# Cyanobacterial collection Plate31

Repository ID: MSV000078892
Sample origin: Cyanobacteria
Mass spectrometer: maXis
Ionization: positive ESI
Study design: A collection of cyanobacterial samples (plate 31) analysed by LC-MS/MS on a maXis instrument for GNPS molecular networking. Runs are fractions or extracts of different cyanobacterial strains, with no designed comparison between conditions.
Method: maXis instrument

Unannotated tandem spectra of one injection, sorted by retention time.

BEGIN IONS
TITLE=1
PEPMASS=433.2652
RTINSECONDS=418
364.2796 100
365.2844 32
319.2485 31
149.0296 30
318.2484 30
231.0235 22
336.2244 21
343.1839 21
66.0385 20
74.0813 20
256.1757 20
357.9041 20
413.7867 20
359.2759 19
END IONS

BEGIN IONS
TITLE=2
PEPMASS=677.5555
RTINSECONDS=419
336.2522 100
364.2818 96
365.2868 41
382.2712 31
337.2570 21
318.2377 15
383.2699 15
366.2741 9
309.2060 9
311.1993 8
384.2712 7
334.1728 7
276.1406 7
135.0047 6
END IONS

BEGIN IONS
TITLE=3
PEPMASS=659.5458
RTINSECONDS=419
364.2830 100
318.2400 80
365.2863 26
319.2451 17
370.2119 6
361.2336 6
366.2851 6
309.2079 5
320.2485 3
372.2042 3
346.2755 2
362.2618 2
END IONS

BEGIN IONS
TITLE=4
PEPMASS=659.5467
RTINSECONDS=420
364.2821 100
318.2406 82
365.2858 22
319.2437 21
366.2657 6
304.2614 3
362.2386 3
334.2425 3
346.2705 3
226.9510 3
227.1532 2
320.2471 2
309.2075 2
END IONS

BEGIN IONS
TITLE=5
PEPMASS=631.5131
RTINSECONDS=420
318.2412 100
336.2523 82
334.2156 38
337.2549 30
319.2430 25
296.2613 22
335.2196 17
628.4227 9
280.8808 8
226.9543 8
159.1076 8
350.2056 8
179.2274 7
336.3053 7
END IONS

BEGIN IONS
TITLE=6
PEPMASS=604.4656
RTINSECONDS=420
318.2423 100
319.2424 32
309.2057 11
296.2613 7
320.2499 5
309.1355 4
316.1170 3
150.1887 3
163.0404 3
310.2098 2
586.4724 2
318.1668 2
390.1954 2
104.9972 2
END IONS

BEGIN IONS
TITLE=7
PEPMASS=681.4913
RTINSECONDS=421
318.2405 100
319.2437 23
613.4879 10
614.4940 4
320.2519 3
389.2647 2
384.2400 2
END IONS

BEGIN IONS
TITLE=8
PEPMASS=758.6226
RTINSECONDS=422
462.8570 100
610.4824 84
463.3581 59
610.9854 48
315.2324 35
611.4869 31
463.8618 22
315.7343 22
296.2587 17
629.4541 12
297.2606 7
612.4796 7
630.4539 6
611.9880 6
END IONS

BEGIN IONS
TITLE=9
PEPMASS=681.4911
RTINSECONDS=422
318.2397 100
319.2415 22
613.4887 13
389.2290 4
614.4899 4
320.2473 3
615.4820 2
END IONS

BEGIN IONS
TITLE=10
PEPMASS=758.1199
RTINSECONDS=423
610.4771 100
462.8543 80
463.3567 60
610.9832 56
315.2307 24
296.2566 22
611.4846 20
463.8576 20
315.7316 17
629.4562 12
324.2384 9
611.9835 9
630.4440 9
464.3541 9
END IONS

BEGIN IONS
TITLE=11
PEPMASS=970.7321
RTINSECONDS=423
380.2090 100
675.4580 69
318.2393 23
398.2186 18
381.2095 16
676.4608 16
677.4634 12
334.2048 11
399.2292 8
319.2462 8
613.4847 6
382.2126 6
296.2527 5
467.3084 4
END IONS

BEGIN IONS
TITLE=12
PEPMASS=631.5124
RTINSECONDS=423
336.2495 100
334.2108 51
318.2372 44
337.2559 41
335.2188 33
319.2396 23
221.1482 14
486.8832 9
298.0923 8
338.3033 8
296.2542 8
341.1784 7
263.1619 7
294.0446 7
END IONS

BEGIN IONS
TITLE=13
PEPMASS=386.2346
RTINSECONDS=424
318.2412 100
319.2391 26
164.0547 9
320.2448 7
369.1313 7
180.1738 7
333.2307 7
277.1100 7
296.2549 7
297.2622 7
373.1110 6
123.1129 6
288.1407 6
358.1860 6
END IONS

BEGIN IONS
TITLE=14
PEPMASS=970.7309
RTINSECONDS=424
380.2090 100
675.4587 90
352.2145 49
398.2209 35
318.2383 33
676.4570 32
334.2043 22
677.4589 21
381.2111 19
399.2290 19
296.2578 10
387.1610 10
382.2086 10
356.2075 9
END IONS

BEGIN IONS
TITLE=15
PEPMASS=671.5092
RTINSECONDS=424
376.2456 100
318.2393 34
377.2468 29
378.2885 23
334.2062 21
380.2055 19
376.3204 19
296.2595 14
377.2020 11
352.2148 10
375.2476 10
378.2462 10
595.3622 8
98.8769 8
END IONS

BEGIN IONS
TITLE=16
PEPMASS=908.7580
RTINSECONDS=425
318.2419 100
613.4922 31
319.2442 18
614.4956 11
615.4952 3
320.2456 3
END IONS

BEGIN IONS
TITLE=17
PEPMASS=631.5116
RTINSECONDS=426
336.2517 100
337.2523 30
318.2405 21
334.2137 18
338.2567 7
319.2443 6
226.9492 4
320.2420 4
230.7487 4
335.2230 3
479.8800 3
330.6935 3
466.3310 3
243.0682 3
END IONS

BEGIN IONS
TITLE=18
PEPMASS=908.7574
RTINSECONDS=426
318.2410 100
613.4898 30
319.2438 19
614.4937 10
615.4907 3
336.2487 2
320.2489 2
END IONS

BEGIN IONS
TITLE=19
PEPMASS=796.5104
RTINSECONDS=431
501.2444 100
381.1987 62
502.2466 61
441.2246 37
321.1816 31
382.2119 17
503.2484 12
271.2073 10
322.1899 9
442.2309 9
383.2261 9
210.1488 8
318.2364 8
515.3138 8
END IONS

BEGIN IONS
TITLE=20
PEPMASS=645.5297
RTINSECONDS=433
350.2657 100
318.2378 26
364.2820 24
351.2691 22
320.2595 10
319.2410 9
332.2476 5
336.2518 5
352.2719 5
304.2486 4
352.2117 4
315.1830 4
213.2504 4
628.3561 4
END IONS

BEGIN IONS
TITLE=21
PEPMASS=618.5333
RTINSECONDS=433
320.2566 100
318.2405 64
319.2423 29
321.2596 21
322.2634 4
336.2490 3
337.2578 2
END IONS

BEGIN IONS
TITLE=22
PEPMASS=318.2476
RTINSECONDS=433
203.1205 100
109.0989 95
151.1464 95
169.1861 95
264.1501 90
296.2383 90
101.8621 86
204.0718 86
152.0702 84
269.0406 84
151.0118 83
192.1730 83
152.1242 81
306.1719 81
END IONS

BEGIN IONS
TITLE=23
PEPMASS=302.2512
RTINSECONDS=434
300.2827 100
201.2132 53
229.1794 53
294.7023 51
145.0121 50
229.1222 48
259.1922 46
210.1437 45
180.2200 43
203.1829 42
155.9727 41
195.1003 41
146.0974 40
227.0513 40
END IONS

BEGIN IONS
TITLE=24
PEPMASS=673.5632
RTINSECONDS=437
378.2992 100
318.2419 79
379.2992 51
376.3168 46
336.2451 19
319.2450 15
320.2562 15
172.0898 13
557.3791 13
447.2797 13
377.3274 12
175.8594 11
290.1789 11
594.1652 11
END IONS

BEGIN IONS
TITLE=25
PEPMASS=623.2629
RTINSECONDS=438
547.2264 100
318.2394 78
336.2536 78
563.2462 62
505.2184 61
531.2156 61
549.2111 56
159.0801 51
260.1608 51
496.2491 47
254.0751 46
194.9353 45
237.1321 45
142.0959 42
END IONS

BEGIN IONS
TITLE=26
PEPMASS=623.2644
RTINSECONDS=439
547.2287 100
549.2106 78
336.3014 66
548.2109 64
319.2393 63
288.1584 60
620.9579 60
501.2403 58
519.2455 54
325.2546 53
564.0853 53
318.2389 51
532.2034 51
235.1714 50
END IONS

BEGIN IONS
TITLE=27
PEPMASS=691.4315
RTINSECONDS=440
399.3092 100
400.3112 33
378.2948 18
336.2488 18
463.2544 12
400.2840 11
162.1089 10
352.2194 10
379.3050 10
158.9745 10
605.3509 9
485.1960 9
376.3290 9
452.2517 9
END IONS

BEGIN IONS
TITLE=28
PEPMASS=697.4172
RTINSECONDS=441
399.3073 100
400.3126 32
355.2791 24
319.2427 16
318.2515 14
336.2529 13
320.2531 11
694.5146 9
343.1347 9
174.1294 8
508.3308 8
219.1408 8
694.4650 8
175.0841 8
END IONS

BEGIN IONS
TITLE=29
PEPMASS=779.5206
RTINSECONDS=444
527.3598 100
301.1927 21
528.3689 20
273.1994 19
414.2756 18
274.2006 15
386.2797 14
481.2746 12
160.1133 11
323.2331 9
415.2774 9
488.3133 8
529.3612 8
182.0895 7
END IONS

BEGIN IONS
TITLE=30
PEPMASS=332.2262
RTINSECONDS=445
151.1039 100
300.2079 96
74.9077 93
157.0757 87
290.9187 78
126.0925 76
313.2961 76
133.0904 74
257.1105 74
263.1256 74
263.1579 74
286.9977 67
307.1651 67
END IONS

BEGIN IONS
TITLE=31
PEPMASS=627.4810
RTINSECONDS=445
318.2383 100
336.2535 45
332.2225 41
333.2230 15
319.2436 11
320.2511 10
334.2182 9
337.2463 5
296.2594 5
625.2559 5
50.9092 4
283.2674 4
357.2614 4
625.3354 4
END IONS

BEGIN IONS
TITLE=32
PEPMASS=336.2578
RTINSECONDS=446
318.2352 100
239.1551 74
334.3193 64
126.0613 59
320.3207 58
319.2601 57
235.1260 55
320.2830 55
100.0762 53
109.1052 53
227.1773 53
334.1973 53
146.9383 51
123.1135 50
END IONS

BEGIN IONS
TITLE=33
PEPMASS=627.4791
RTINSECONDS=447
318.2422 100
336.2497 63
332.2226 18
333.2171 16
296.2544 13
319.2449 11
337.2536 9
336.1486 8
320.2484 8
143.0869 7
334.2177 7
483.2435 6
331.2406 6
364.2752 6
END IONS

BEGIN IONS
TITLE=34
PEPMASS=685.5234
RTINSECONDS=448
390.2636 100
318.2388 64
392.3146 57
391.2740 37
330.2338 13
308.2650 12
336.2582 12
319.2487 11
180.1693 11
393.3190 10
374.3039 10
138.8338 10
233.9434 9
239.0916 8
END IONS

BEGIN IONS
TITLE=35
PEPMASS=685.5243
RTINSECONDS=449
390.2601 100
318.2400 86
392.3045 37
308.2565 32
391.2648 26
336.2536 23
376.3278 22
330.2357 17
319.2409 16
375.3001 13
310.0693 12
393.3192 11
320.2437 11
158.9639 11
END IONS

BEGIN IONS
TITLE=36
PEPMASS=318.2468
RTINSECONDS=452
270.1314 100
223.1005 92
80.0360 90
257.0397 87
80.0699 82
183.9740 82
186.2133 82
245.1543 82
292.3659 80
181.1050 78
50.0296 75
286.7678 68
138.9906 67
156.0991 63
END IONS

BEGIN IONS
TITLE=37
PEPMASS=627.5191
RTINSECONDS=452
332.2560 100
318.2400 69
333.2603 21
319.2424 14
336.2491 3
END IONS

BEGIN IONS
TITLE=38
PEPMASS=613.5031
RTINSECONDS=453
318.2393 100
332.2570 28
319.2438 19
320.2588 10
611.4262 6
323.1966 6
491.2809 6
301.1425 6
306.1691 5
513.7839 5
305.2838 5
270.6976 5
329.2108 4
279.2183 4
END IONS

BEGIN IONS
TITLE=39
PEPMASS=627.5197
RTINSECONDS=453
332.2553 100
318.2406 83
333.2591 23
319.2435 15
320.2492 5
334.2594 3
336.2437 3
END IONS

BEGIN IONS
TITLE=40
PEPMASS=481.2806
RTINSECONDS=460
391.2527 100
449.2455 92
479.3513 87
134.8548 84
479.4541 84
222.9106 83
183.0629 76
248.1332 75
172.1003 74
203.0027 74
262.9220 74
300.1421 74
465.2096 74
181.0650 71
END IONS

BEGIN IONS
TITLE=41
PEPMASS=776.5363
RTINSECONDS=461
481.2716 100
482.2740 37
483.2695 12
318.2408 5
END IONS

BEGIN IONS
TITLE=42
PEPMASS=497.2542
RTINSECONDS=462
494.5690 100
495.5593 59
494.7628 52
231.1353 32
167.1467 31
297.2660 29
312.2427 28
203.0944 27
455.1822 27
340.7534 25
189.1601 25
320.8078 24
401.0565 24
223.1361 24
END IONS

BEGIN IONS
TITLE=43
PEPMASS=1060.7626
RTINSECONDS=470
501.3473 100
308.2576 52
502.3497 48
388.2621 45
753.4970 38
134.0980 33
309.2574 33
366.2420 23
247.1824 18
389.2707 18
275.1754 18
754.4876 12
323.2309 11
235.1713 11
END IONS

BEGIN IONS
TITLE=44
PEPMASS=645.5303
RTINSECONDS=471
336.2518 100
332.2572 36
337.2560 28
346.2281 13
318.2381 12
350.2721 12
643.3903 11
643.4518 10
263.1636 9
333.2138 9
520.8147 9
524.2814 9
131.0935 9
303.1566 9
END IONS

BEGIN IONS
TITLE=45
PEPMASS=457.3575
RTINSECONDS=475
457.3536 100
178.0552 16
308.2497 9
261.1322 7
313.1981 7
282.2430 7
455.3309 6
223.1750 6
399.4484 6
415.2508 6
433.7086 5
267.8141 5
340.2287 5
295.1893 5
END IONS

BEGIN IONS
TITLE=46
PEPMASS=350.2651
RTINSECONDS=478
239.1576 100
271.2060 75
334.3047 74
347.1992 72
204.7975 71
314.2762 71
251.0924 68
335.2624 68
95.0927 67
240.2468 67
313.2731 67
291.1870 64
135.0538 62
208.2065 62
END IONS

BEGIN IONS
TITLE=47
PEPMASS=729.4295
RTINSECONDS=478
729.4204 100
726.4650 7
337.2566 5
122.0381 5
418.2465 5
190.0463 4
216.0705 4
233.7394 4
607.4007 4
275.1632 4
353.0907 4
318.2446 4
424.7784 4
432.1814 3
END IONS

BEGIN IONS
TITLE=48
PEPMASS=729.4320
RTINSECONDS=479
729.4216 100
451.3199 9
446.3180 6
306.9000 5
448.2790 5
727.4824 5
271.2059 5
450.4044 5
334.1444 4
341.1880 4
165.1283 4
304.2593 4
373.2123 4
437.1687 4
END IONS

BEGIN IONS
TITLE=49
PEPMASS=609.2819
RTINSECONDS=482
332.2579 100
531.2430 81
559.2366 78
560.2573 63
304.2587 62
591.2386 56
522.2545 46
563.2792 46
282.2807 45
477.2180 45
485.2319 44
607.2593 44
532.2332 41
453.8898 40
END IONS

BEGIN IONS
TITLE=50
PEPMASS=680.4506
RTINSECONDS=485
149.0608 100
369.2969 77
398.2383 71
364.2606 56
332.2541 54
366.1509 46
396.2439 45
576.2491 44
678.4598 44
370.3117 43
277.1166 42
151.0626 41
178.1306 41
308.1972 41
END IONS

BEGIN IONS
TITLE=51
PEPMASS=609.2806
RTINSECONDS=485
607.2521 100
475.2140 9
606.8875 8
336.2447 8
534.2283 7
549.2466 7
530.2202 7
531.2360 7
503.2052 6
607.4269 6
606.4807 6
532.1512 6
607.0322 6
517.2126 6
END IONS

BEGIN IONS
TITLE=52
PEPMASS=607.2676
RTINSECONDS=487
475.2100 100
547.2349 99
336.2519 52
476.2254 49
327.2348 47
459.2620 45
502.2427 42
535.2234 39
317.2900 37
477.2314 36
304.2599 34
492.2397 34
529.2326 33
605.3667 32
END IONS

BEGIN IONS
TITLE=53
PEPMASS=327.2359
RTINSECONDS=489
325.2952 100
265.1374 70
280.1274 70
279.2276 69
285.2873 66
158.9645 60
165.1282 60
212.1071 60
270.2823 57
162.0507 56
234.1593 56
276.7169 56
78.0632 54
255.9182 53
END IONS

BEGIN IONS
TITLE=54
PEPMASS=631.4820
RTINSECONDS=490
327.2272 100
304.2613 33
336.2519 24
353.2494 18
328.2301 18
318.2383 15
628.4627 15
347.2812 12
274.1794 11
350.3051 10
224.1211 10
183.0868 10
351.2725 10
629.4424 10
END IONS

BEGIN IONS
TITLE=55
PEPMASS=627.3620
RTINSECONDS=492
627.3530 100
346.2704 81
324.2887 27
304.2573 26
347.2777 21
336.2478 10
625.2653 10
301.1430 10
305.2652 9
624.4041 9
318.2485 9
625.3955 9
624.2522 7
578.2484 7
END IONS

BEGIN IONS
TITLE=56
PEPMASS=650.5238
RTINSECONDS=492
324.2889 100
346.2733 39
325.2922 36
142.0869 15
327.2305 13
347.2735 13
326.2901 9
348.2782 8
336.2476 5
647.4240 5
251.1951 4
648.4462 4
182.8930 4
332.2448 3
END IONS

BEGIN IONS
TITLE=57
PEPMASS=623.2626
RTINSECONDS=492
346.2676 100
547.2281 57
304.2584 32
605.2350 29
318.2426 25
578.2299 25
271.1592 22
517.1790 22
296.2548 22
577.2321 21
228.9558 20
347.2849 20
131.0743 18
621.2235 18
END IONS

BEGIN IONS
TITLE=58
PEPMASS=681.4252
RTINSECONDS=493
603.3806 100
527.3145 79
621.3951 40
449.2791 38
511.2729 38
468.2955 34
604.3801 31
467.2870 30
361.2458 28
119.0858 26
448.2763 25
589.3448 21
194.1256 20
362.2431 20
END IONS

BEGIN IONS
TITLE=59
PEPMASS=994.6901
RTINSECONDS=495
336.2522 100
337.2556 27
346.2698 22
681.4169 20
333.2376 12
669.5523 12
682.4101 10
334.2422 7
338.2628 6
347.2787 5
603.3773 5
670.5605 4
991.5443 4
683.4330 4
END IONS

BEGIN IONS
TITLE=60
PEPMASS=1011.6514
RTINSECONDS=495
681.4137 100
681.9171 45
682.4178 42
346.2731 31
347.2744 28
683.4212 24
527.3350 12
350.2619 11
350.2284 10
680.9368 9
1009.4866 9
352.2293 9
1011.6612 9
371.2123 8
END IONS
